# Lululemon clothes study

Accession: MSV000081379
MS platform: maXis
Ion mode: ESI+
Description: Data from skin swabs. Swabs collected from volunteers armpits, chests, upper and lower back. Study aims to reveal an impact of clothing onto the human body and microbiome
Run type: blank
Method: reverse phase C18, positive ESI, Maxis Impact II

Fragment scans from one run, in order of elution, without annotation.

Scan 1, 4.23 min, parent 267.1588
# ProductMz;INTENSITY
81.0703;24
85.0650;27
107.0861;30
129.0904;31
143.1085;27
167.1481;26
205.1996;24
215.1877;26
250.1458;26
267.1555;100

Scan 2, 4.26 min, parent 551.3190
# ProductMz;INTENSITY
104.1061;55
168.1050;26
169.1135;27
213.1142;27
225.1228;29
335.1876;33
535.2888;32
549.2996;100
549.3402;35
551.3165;98

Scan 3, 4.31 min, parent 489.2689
# ProductMz;INTENSITY
111.1110;48
119.0962;61
121.0982;64
189.1161;41
239.1756;44
251.1232;44
301.1630;100
375.2070;44
413.1327;64
487.3420;42

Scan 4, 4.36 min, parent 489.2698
# ProductMz;INTENSITY
167.1095;22
181.1254;19
189.0887;26
227.1263;100
245.1381;39
261.1053;21
301.1589;42
453.2416;31
471.2603;82
487.1641;22

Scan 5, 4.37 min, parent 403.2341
# ProductMz;INTENSITY
97.1018;31
125.0937;48
167.1095;40
189.1054;31
211.1328;63
227.1246;57
229.1438;52
245.1380;37
367.2469;43
385.2200;100

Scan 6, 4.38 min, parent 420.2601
# ProductMz;INTENSITY
125.0965;52
141.0987;35
153.0877;35
193.1181;53
213.0935;40
217.1426;51
227.1295;55
291.1919;44
385.2119;38
401.2602;100

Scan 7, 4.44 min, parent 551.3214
# ProductMz;INTENSITY
161.0995;34
184.0737;42
222.1179;30
227.1231;34
323.1822;41
327.1241;28
531.2759;25
549.2993;37
549.3777;42
551.3190;100

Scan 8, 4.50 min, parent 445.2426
# ProductMz;INTENSITY
101.0233;40
227.1314;47
241.1465;42
245.1410;57
257.1430;32
259.1522;100
409.2240;28
411.2391;30
427.2408;33
429.2498;68

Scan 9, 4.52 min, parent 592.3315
# ProductMz;INTENSITY
190.1178;65
227.1258;100
245.1376;81
265.1424;98
293.1755;60
415.2333;62
519.3207;86
534.2733;75
535.2711;71
590.3295;67

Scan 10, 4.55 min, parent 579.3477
# ProductMz;INTENSITY
137.0944;22
211.1597;20
217.1454;26
249.1493;26
267.1611;36
294.1707;24
463.2672;22
503.2973;20
577.3297;65
579.3483;100

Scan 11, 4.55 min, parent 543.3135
# ProductMz;INTENSITY
107.0907;28
127.1142;30
157.0910;35
182.1225;37
227.1319;37
235.1650;32
243.1724;41
372.6975;29
387.2367;100
401.2144;42

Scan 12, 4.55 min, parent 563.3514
# ProductMz;INTENSITY
153.0908;31
184.0734;35
199.1017;32
267.1561;32
293.1674;31
401.2276;35
463.2655;36
543.3143;38
561.3405;71
563.3525;100

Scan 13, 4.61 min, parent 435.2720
# ProductMz;INTENSITY
113.0602;20
227.1265;11
229.1432;17
246.1375;8
335.1790;10
399.2333;8
400.2441;8
417.2496;8
433.2596;16
435.2710;100

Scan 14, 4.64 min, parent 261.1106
# ProductMz;INTENSITY
97.0674;18
105.0730;15
124.9988;13
159.0813;14
177.0674;16
185.0524;12
199.0788;17
205.1173;15
259.1265;17
261.1099;100

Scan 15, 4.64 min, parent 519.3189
# ProductMz;INTENSITY
173.1017;23
221.1663;23
236.0968;23
359.1987;41
373.2223;37
387.2364;30
483.3016;23
501.3142;36
517.3113;38
519.3251;100

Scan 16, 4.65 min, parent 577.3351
# ProductMz;INTENSITY
223.0955;25
258.1720;25
291.2026;42
337.1033;27
337.1973;26
419.2762;33
574.3239;33
575.3197;52
575.3846;25
577.3356;100

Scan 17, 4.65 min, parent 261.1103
# ProductMz;INTENSITY
151.0668;9
159.0888;14
165.1539;9
201.1296;8
205.0859;8
214.1562;8
225.1497;10
227.1352;8
245.1134;11
261.1111;100

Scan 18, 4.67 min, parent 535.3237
# ProductMz;INTENSITY
145.1031;16
184.0726;18
263.1588;20
335.1749;17
393.2292;20
419.2420;37
420.2390;22
515.3008;17
533.3049;47
535.3206;100

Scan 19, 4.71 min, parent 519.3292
# ProductMz;INTENSITY
153.0980;20
203.1542;25
227.1289;22
423.2372;22
502.2799;31
503.2794;22
503.3077;25
516.2866;22
517.3166;69
519.3271;100

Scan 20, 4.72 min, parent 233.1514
# ProductMz;INTENSITY
141.0920;9
149.1009;10
174.0389;7
174.8833;8
179.1144;8
188.1434;7
206.1518;6
208.2329;10
215.1315;6
233.1525;100

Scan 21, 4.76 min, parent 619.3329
# ProductMz;INTENSITY
139.0758;58
167.0708;60
227.1258;100
309.1873;70
321.1623;56
411.2004;94
413.2363;58
415.2280;77
581.2974;69
617.3561;63

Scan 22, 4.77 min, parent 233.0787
# ProductMz;INTENSITY
147.1203;23
160.0750;17
164.0093;31
173.1305;24
178.9965;16
189.1328;20
190.1090;20
217.1098;20
218.9653;18
233.0772;100

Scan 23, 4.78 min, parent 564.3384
# ProductMz;INTENSITY
99.0453;45
267.1506;40
293.1618;62
341.2006;39
363.2116;44
530.2957;61
545.2970;52
547.3168;53
549.3291;40
561.3399;100

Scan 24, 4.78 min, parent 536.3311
# ProductMz;INTENSITY
109.0670;37
143.1061;59
184.0724;77
377.1984;34
518.3370;41
533.2668;41
533.3040;50
533.3456;43
534.3177;100
536.3274;59

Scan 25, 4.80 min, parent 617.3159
# ProductMz;INTENSITY
135.0798;45
207.1013;59
213.1123;53
239.1296;51
257.1393;55
393.1966;50
411.1998;100
416.2346;63
430.2301;44
431.2235;49

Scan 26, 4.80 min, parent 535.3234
# ProductMz;INTENSITY
135.0822;23
184.0723;31
227.1243;16
267.1743;18
355.2136;15
373.2139;14
475.2615;14
499.2953;14
533.3105;35
535.3247;100

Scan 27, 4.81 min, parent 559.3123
# ProductMz;INTENSITY
125.0974;64
141.0961;64
187.1087;68
189.1149;77
209.1486;100
245.1412;72
311.1761;70
335.2202;61
396.1645;78
503.2993;58

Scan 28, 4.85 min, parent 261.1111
# ProductMz;INTENSITY
113.0528;21
125.1033;22
184.0755;10
204.7949;4
227.1603;10
228.9996;12
243.1652;12
244.1569;11
247.1533;12
261.1103;100

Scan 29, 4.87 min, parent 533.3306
# ProductMz;INTENSITY
93.0714;56
179.1004;84
184.0734;100
189.1218;59
227.1232;71
249.1439;87
331.1838;64
335.1892;63
530.2900;71
531.3065;100

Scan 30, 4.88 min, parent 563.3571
# ProductMz;INTENSITY
149.0979;19
189.1255;16
193.1170;17
227.1315;20
265.1364;20
320.1880;18
365.2220;25
525.3816;17
561.3405;63
563.3530;100

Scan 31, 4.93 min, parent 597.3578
# ProductMz;INTENSITY
169.1213;19
224.0991;20
227.1251;20
236.1000;20
335.1986;20
565.2931;24
577.3789;22
583.3397;21
595.3402;51
597.3597;100

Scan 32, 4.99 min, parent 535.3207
# ProductMz;INTENSITY
123.0382;26
140.1161;26
184.0763;26
228.0845;28
267.1777;36
272.1605;26
430.2426;28
459.2193;29
533.3110;100
535.3185;70

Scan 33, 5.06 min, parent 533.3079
# ProductMz;INTENSITY
91.0576;26
135.1180;25
152.1114;26
155.1069;26
323.1314;45
495.3300;25
515.3082;34
531.2975;45
531.3376;51
533.3143;100

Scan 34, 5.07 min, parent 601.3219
# ProductMz;INTENSITY
171.1053;35
189.1149;27
227.1290;100
228.1313;23
243.1225;29
397.2215;27
413.2162;49
415.2351;33
583.3096;66
601.3225;21

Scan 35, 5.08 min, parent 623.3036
# ProductMz;INTENSITY
123.0825;6
209.0739;12
228.1297;6
435.1974;8
436.2026;11
437.2166;9
438.2227;6
621.3154;5
621.3541;7
623.3051;100

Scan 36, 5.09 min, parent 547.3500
# ProductMz;INTENSITY
83.0894;39
123.0803;58
189.1219;55
217.1362;47
245.1345;48
293.2043;42
371.2169;49
372.2393;61
545.3098;71
545.3401;100

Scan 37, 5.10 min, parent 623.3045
# ProductMz;INTENSITY
183.1071;4
209.0789;7
211.0938;7
381.2252;4
435.1961;7
437.2088;16
439.2231;5
534.0928;5
621.3925;10
623.3048;100

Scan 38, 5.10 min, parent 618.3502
# ProductMz;INTENSITY
171.0979;46
227.1289;100
300.1537;48
397.2284;69
413.2129;77
565.2979;39
583.3098;54
584.3160;57
601.3190;66
618.3531;75

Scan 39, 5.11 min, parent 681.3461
# ProductMz;INTENSITY
177.1364;30
184.0735;54
227.1255;53
230.1224;32
261.1083;40
382.2067;33
411.2331;29
493.2621;33
679.3937;53
681.3481;100

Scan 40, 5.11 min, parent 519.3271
# ProductMz;INTENSITY
83.0477;17
203.1513;22
217.1481;18
227.1293;18
275.2049;22
318.1604;20
499.3019;23
517.2724;38
517.3118;37
519.3264;100

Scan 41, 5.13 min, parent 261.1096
# ProductMz;INTENSITY
127.0757;16
183.1339;15
195.1754;15
209.1527;20
225.1914;18
227.1629;26
228.1687;15
239.1235;15
243.0753;22
261.1116;100

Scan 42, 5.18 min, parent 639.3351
# ProductMz;INTENSITY
157.0980;24
213.1081;23
227.1241;24
235.1672;33
341.1601;23
401.2102;26
455.2365;29
636.3609;28
637.3990;37
639.3351;100

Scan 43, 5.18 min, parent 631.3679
# ProductMz;INTENSITY
175.1169;41
227.1272;70
369.2228;47
387.2372;50
388.2366;56
425.2557;100
453.2494;73
471.2616;64
595.3506;93
613.3685;60

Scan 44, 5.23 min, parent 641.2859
# ProductMz;INTENSITY
227.0589;26
227.1280;47
263.0762;29
267.1601;29
285.0971;30
325.1925;29
453.1775;38
471.1930;44
639.3917;27
641.2871;100

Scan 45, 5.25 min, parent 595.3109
# ProductMz;INTENSITY
107.0864;34
151.1501;20
211.0957;32
214.1214;20
215.1397;24
335.2231;21
351.2094;21
593.2904;79
593.3494;43
595.3062;100

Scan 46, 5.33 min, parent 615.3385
# ProductMz;INTENSITY
227.1294;40
271.1453;44
427.2373;53
428.2434;46
579.3184;69
597.3195;56
598.3343;46
599.3908;43
612.3397;55
613.3447;100

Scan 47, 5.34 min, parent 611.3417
# ProductMz;INTENSITY
183.1124;16
191.1071;18
381.2338;16
409.2197;21
427.2178;16
427.2431;17
453.2490;14
579.3072;15
609.3305;36
611.3402;100

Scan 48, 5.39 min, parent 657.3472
# ProductMz;INTENSITY
149.0565;13
227.1257;21
337.1066;40
338.1081;88
339.1109;100
340.0789;12
340.1117;41
341.1081;20
397.2180;12
640.3593;13

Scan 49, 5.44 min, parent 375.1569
# ProductMz;INTENSITY
105.0335;13
109.0652;7
149.0599;100
149.0879;8
150.0647;26
304.1407;9
356.1857;8
359.1497;15
373.1942;8
373.2726;11

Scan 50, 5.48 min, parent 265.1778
# ProductMz;INTENSITY
107.0885;34
175.1621;30
187.1172;28
207.0988;27
213.1609;28
229.1206;34
246.2217;28
247.1280;31
248.1727;28
265.1750;100

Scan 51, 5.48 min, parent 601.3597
# ProductMz;INTENSITY
227.1289;78
279.0972;37
365.2263;39
397.2153;40
399.2340;50
413.2315;50
529.3815;38
565.3419;40
598.3607;43
599.3535;100

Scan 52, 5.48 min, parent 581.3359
# ProductMz;INTENSITY
195.1006;20
227.1296;14
267.1575;21
337.1051;38
413.2189;16
421.2182;20
567.3163;17
578.3437;20
579.3409;44
581.3276;100

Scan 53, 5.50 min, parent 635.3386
# ProductMz;INTENSITY
227.1216;16
249.1093;34
337.1041;50
338.1045;15
338.1395;16
409.2133;19
447.2385;16
599.3437;14
633.3590;15
635.3412;100

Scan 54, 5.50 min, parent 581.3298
# ProductMz;INTENSITY
227.1247;17
227.1829;19
228.1354;14
320.2020;12
321.1221;16
337.0999;13
377.1924;12
578.3224;20
579.3458;43
581.3304;100

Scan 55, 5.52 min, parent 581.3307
# ProductMz;INTENSITY
179.1477;19
227.1302;29
267.1566;23
292.1502;19
393.3932;20
409.2185;25
562.3492;19
578.3271;29
579.3443;68
581.3264;100

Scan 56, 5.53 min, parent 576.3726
# ProductMz;INTENSITY
171.1039;52
187.1363;41
227.1256;88
245.1294;45
261.1046;100
385.2354;50
386.2519;52
541.3329;46
543.3640;58
576.3749;69

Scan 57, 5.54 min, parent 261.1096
# ProductMz;INTENSITY
147.1175;14
164.0905;21
171.1182;14
201.1600;14
209.1752;18
226.2230;20
243.1306;14
244.2124;16
251.1386;23
261.1083;100

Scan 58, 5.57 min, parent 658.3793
# ProductMz;INTENSITY
107.0863;47
181.1197;62
227.1280;100
283.1528;55
451.3229;65
453.2488;72
623.3442;59
641.3563;69
641.4048;54
643.4455;48

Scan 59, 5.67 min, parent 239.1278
# ProductMz;INTENSITY
105.0292;23
115.0755;26
117.0816;28
151.1157;21
161.1299;21
163.0466;21
163.0756;100
164.0772;28
167.1277;26
198.1048;38

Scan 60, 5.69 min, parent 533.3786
# ProductMz;INTENSITY
97.1224;20
205.0633;26
233.0835;21
253.2191;19
284.1737;24
417.2645;20
495.3531;24
497.3222;22
531.3542;26
533.3823;100

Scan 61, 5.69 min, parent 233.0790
# ProductMz;INTENSITY
133.1038;11
158.9458;4
171.0121;18
176.0964;6
186.0726;8
189.0591;11
217.1570;9
217.1922;8
233.0787;100

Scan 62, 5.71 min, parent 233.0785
# ProductMz;INTENSITY
94.0385;17
119.0335;18
139.1092;12
150.0455;18
167.1898;15
177.1312;19
189.9995;15
198.1163;12
216.1809;12
233.0779;100

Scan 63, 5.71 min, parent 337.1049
# ProductMz;INTENSITY
99.0811;21
117.0753;29
124.1188;23
211.0784;29
237.1478;18
275.2050;18
283.1106;23
319.2200;18
335.2206;38
337.1039;100

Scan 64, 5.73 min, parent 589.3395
# ProductMz;INTENSITY
119.0921;37
189.1123;36
224.1290;31
227.1305;65
245.1395;92
401.2266;100
402.2254;32
415.2517;53
587.3461;53
587.3962;51

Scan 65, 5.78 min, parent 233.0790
# ProductMz;INTENSITY
105.0317;22
109.1012;18
137.0992;20
173.0813;23
187.1448;22
197.1900;18
217.1912;19
233.0820;100

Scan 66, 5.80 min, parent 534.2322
# ProductMz;INTENSITY
105.0384;18
149.0596;100
150.0624;21
193.0854;27
207.1031;17
307.1196;70
308.1291;28
351.1419;26
531.3688;36
532.3727;20

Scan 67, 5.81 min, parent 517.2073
# ProductMz;INTENSITY
111.0800;23
125.0829;19
143.0716;20
149.0614;100
193.0860;24
216.0993;19
227.1304;42
263.0821;20
373.1914;19
499.2870;30

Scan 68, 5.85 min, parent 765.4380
# ProductMz;INTENSITY
227.1277;30
293.2110;15
309.1351;14
417.6832;13
455.1674;12
563.3674;13
577.3326;17
749.4103;12
763.4211;35
765.4408;100

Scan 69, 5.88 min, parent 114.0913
# ProductMz;INTENSITY
114.0915;100
114.2609;8

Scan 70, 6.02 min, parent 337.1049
# ProductMz;INTENSITY
139.1179;28
155.1078;23
167.1511;26
175.0988;24
284.0528;23
285.1481;25
303.1630;24
319.1558;22
335.2315;40
337.1031;100

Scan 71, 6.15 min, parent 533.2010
# ProductMz;INTENSITY
106.0377;19
163.0750;57
203.1764;25
206.1078;20
221.1422;24
287.1653;23
362.1299;100
479.3382;24
526.7899;20
531.3664;54

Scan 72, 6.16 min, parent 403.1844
# ProductMz;INTENSITY
105.0334;24
163.0515;58
163.0761;100
263.2101;26
307.1909;25
308.2249;25
365.1302;25
387.2997;28
392.7112;30
401.2704;31

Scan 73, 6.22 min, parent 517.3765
# ProductMz;INTENSITY
89.0608;72
133.0876;69
177.1098;58
189.1101;45
221.1391;41
227.1258;100
245.1400;66
251.1205;47
311.2549;43
481.3549;80

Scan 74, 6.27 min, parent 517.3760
# ProductMz;INTENSITY
208.1718;36
227.1241;44
245.1370;79
347.2196;43
350.2021;34
471.9747;34
479.3640;35
481.3503;58
499.3658;60
517.3710;100

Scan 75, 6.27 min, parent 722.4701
# ProductMz;INTENSITY
133.0846;33
149.0965;39
184.0707;33
262.1389;29
291.2329;46
335.2677;29
407.2126;29
423.1922;45
475.2902;46
722.4772;100

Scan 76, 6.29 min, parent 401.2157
# ProductMz;INTENSITY
159.0178;21
169.0135;22
170.0134;16
187.0247;100
215.0171;43
225.0720;15
271.0855;59
299.1490;47
303.1455;14
401.2199;17

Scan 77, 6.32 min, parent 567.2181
# ProductMz;INTENSITY
89.0598;11
121.0687;7
133.0882;14
291.2328;11
347.1142;9
348.1162;8
445.1831;16
562.3478;7
565.3654;9
567.2181;100

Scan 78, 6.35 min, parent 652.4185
# ProductMz;INTENSITY
133.0874;9
153.0880;10
184.0728;100
185.0739;19
228.1329;9
337.0958;13
412.2070;10
453.3002;10
650.4346;11
652.4171;45

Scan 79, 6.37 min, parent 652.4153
# ProductMz;INTENSITY
89.0601;28
162.1304;37
184.0747;89
215.1405;29
353.2594;29
467.3062;32
471.3285;40
649.4490;41
650.4503;29
652.4175;100

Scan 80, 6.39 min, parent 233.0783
# ProductMz;INTENSITY
174.1013;24
175.1408;19
197.2369;5
199.1264;15
215.1336;21
233.0792;100

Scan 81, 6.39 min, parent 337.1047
# ProductMz;INTENSITY
109.0987;12
135.1146;15
137.1057;12
234.1759;9
245.1943;12
247.0721;10
290.2093;10
321.2389;14
335.2473;15
337.1025;100

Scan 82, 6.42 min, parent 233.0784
# ProductMz;INTENSITY
133.0620;11
135.0426;20
172.1228;16
209.0689;11
217.1622;18
233.0762;100

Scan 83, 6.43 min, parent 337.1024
# ProductMz;INTENSITY
127.0803;23
145.1055;22
149.8186;23
151.0742;22
180.1281;23
202.0005;24
223.1670;23
235.0088;27
303.1386;31
337.1016;100

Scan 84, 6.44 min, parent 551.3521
# ProductMz;INTENSITY
89.0600;26
109.0655;21
133.0861;27
137.0638;19
219.0951;20
385.2299;21
538.2936;23
549.3371;41
549.3745;26
551.3524;100

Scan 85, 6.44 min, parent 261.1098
# ProductMz;INTENSITY
206.1425;13
213.9553;17
221.0656;15
225.1497;17
261.1085;100

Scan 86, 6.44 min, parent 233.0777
# ProductMz;INTENSITY
166.2486;5
218.1058;22
233.0792;100

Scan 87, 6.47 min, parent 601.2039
# ProductMz;INTENSITY
233.0797;9
233.1532;7
234.0809;6
295.2265;7
303.0935;5
381.0942;23
409.1196;6
479.1721;10
599.3367;8
601.2023;100

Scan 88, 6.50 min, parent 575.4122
# ProductMz;INTENSITY
133.0842;9
149.0598;7
149.1345;7
163.0768;9
167.1150;6
191.1058;7
193.0870;9
273.0847;6
573.3949;16
575.4121;100

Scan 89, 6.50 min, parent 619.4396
# ProductMz;INTENSITY
99.0770;4
126.1369;4
245.1166;4
287.0917;4
309.2088;4
320.2169;4
362.2333;4
605.4053;6
617.4293;9
619.4384;100

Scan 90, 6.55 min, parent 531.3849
# ProductMz;INTENSITY
157.1032;4
205.1600;4
221.1514;4
325.2791;4
331.1708;6
406.7624;4
439.2531;5
439.3115;4
529.3637;9
531.3863;100

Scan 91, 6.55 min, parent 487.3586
# ProductMz;INTENSITY
89.0637;6
107.0842;4
222.1506;4
277.1242;4
289.1661;4
349.7029;4
469.3565;5
471.3800;4
485.3415;15
487.3599;100

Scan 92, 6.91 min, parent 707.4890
# ProductMz;INTENSITY
184.0767;4
234.0818;4
305.2541;4
437.2171;5
467.2798;4
573.3752;4
704.5484;6
705.4155;7
705.4486;5
707.4924;100

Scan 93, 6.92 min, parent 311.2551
# ProductMz;INTENSITY
101.0609;17
190.1169;13
193.1217;14
203.0344;10
211.0575;12
212.1728;12
227.0536;15
253.2926;12
277.2131;18
311.2541;100

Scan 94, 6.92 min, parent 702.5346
# ProductMz;INTENSITY
123.0490;28
133.0851;54
171.1001;35
177.1106;33
227.1287;35
229.1983;28
422.3391;33
496.3368;24
515.3296;33
702.5377;100

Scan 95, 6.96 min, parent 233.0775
# ProductMz;INTENSITY
118.9421;19
132.0077;11
197.1027;13
199.0984;17
233.0803;100

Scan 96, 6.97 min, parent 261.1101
# ProductMz;INTENSITY
183.0747;11
220.1073;10
221.0774;10
225.1556;15
227.1682;14
243.1313;13
243.2059;11
261.1117;100

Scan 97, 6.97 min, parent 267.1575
# ProductMz;INTENSITY
99.0453;20
109.0988;27
125.1324;21
167.0712;24
169.1601;20
229.2319;21
233.2323;22
249.1482;22
251.2467;28
267.1585;100

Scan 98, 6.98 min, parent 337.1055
# ProductMz;INTENSITY
151.0938;13
171.0979;10
205.1230;17
236.0908;14
247.0879;12
265.2564;12
308.2989;15
334.6701;11
335.2218;11
337.1057;100

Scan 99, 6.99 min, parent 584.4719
# ProductMz;INTENSITY
163.1179;32
181.1237;30
181.1559;30
211.1332;46
253.1031;32
325.0709;39
353.2237;30
409.3100;30
581.3452;36
584.4682;100

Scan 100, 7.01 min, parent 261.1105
# ProductMz;INTENSITY
179.0661;13
180.9739;18
183.0966;15
195.1147;13
202.1565;15
209.1560;15
210.0210;16
224.1352;18
238.8808;16
261.1101;100

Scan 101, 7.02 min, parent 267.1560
# ProductMz;INTENSITY
97.0990;25
99.0811;22
121.1045;22
175.1412;20
209.0898;21
215.1720;22
249.2624;20
265.0980;25
265.1531;19
267.1557;100

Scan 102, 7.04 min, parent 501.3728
# ProductMz;INTENSITY
125.0566;10
155.1018;9
233.1227;10
243.1591;10
255.1378;9
265.1622;9
491.3530;9
499.3660;14
499.3779;12
501.3747;100

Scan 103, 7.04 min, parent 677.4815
# ProductMz;INTENSITY
175.1118;8
337.1116;8
370.2247;8
391.3041;8
405.3137;8
441.2043;8
452.2742;8
657.3378;8
675.4364;10
677.4791;100

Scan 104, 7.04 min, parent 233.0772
# ProductMz;INTENSITY
145.1006;15
150.0624;16
191.8952;13
231.0838;14
233.0787;100

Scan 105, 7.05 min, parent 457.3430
# ProductMz;INTENSITY
83.0567;11
95.0608;11
95.0861;11
135.1192;11
188.1508;10
271.2446;11
299.0952;11
315.1903;10
455.3197;10
457.3466;100

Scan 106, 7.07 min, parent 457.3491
# ProductMz;INTENSITY
137.1361;13
145.0959;13
153.0904;14
159.1115;13
286.2520;14
420.1248;15
421.3412;13
422.7822;13
441.3471;15
457.3506;100

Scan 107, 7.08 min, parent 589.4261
# ProductMz;INTENSITY
123.0782;7
195.1452;5
310.9660;5
361.8888;5
381.1954;6
470.7432;6
531.3859;6
586.3721;6
586.4686;5
589.4296;100

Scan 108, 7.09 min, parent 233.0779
# ProductMz;INTENSITY
116.4255;7
141.6505;4
175.0278;10
180.1095;17
211.5503;19
233.0775;100

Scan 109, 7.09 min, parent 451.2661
# ProductMz;INTENSITY
139.1422;17
149.0957;17
177.1154;19
217.1160;17
239.1475;16
313.1683;16
315.1025;19
436.3744;17
449.3289;31
451.2665;100

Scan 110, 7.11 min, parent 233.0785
# ProductMz;INTENSITY
121.1000;26
172.8635;28
188.1320;21
233.0789;100

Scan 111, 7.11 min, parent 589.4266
# ProductMz;INTENSITY
151.0914;16
155.0458;19
337.0609;17
395.3174;15
413.1944;15
427.3533;15
573.4144;15
587.3545;42
587.3969;27
589.4224;100

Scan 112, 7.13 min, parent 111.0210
# ProductMz;INTENSITY
78.9968;38
100.0128;100

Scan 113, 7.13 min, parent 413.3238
# ProductMz;INTENSITY
90.9758;15
109.1030;15
279.0637;14
289.1164;15
373.1967;13
375.0379;12
389.1917;14
397.2953;12
411.3078;16
413.3244;100

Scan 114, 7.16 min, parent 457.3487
# ProductMz;INTENSITY
135.0824;11
183.0803;12
217.1218;14
217.1922;11
220.0130;13
245.2261;12
421.3453;11
455.2572;12
455.3478;12
457.3492;100

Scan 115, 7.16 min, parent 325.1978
# ProductMz;INTENSITY
99.0474;24
139.1092;20
159.9694;20
181.1196;26
221.1961;22
233.1626;21
259.0754;20
323.1826;35
323.2712;40
325.2007;100

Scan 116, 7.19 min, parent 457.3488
# ProductMz;INTENSITY
107.0474;16
124.0900;23
187.0003;16
197.1339;17
223.1763;16
249.1115;16
307.2654;18
407.3178;17
439.3598;19
457.3505;100

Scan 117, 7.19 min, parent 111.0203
# ProductMz;INTENSITY
94.0328;90
100.0149;97
100.9572;97
109.0129;100

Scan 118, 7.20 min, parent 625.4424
# ProductMz;INTENSITY
113.0594;23
159.0850;23
227.1505;28
395.3290;27
419.3310;40
437.3403;100
607.4254;33
608.4291;27
623.4285;34
625.4434;82
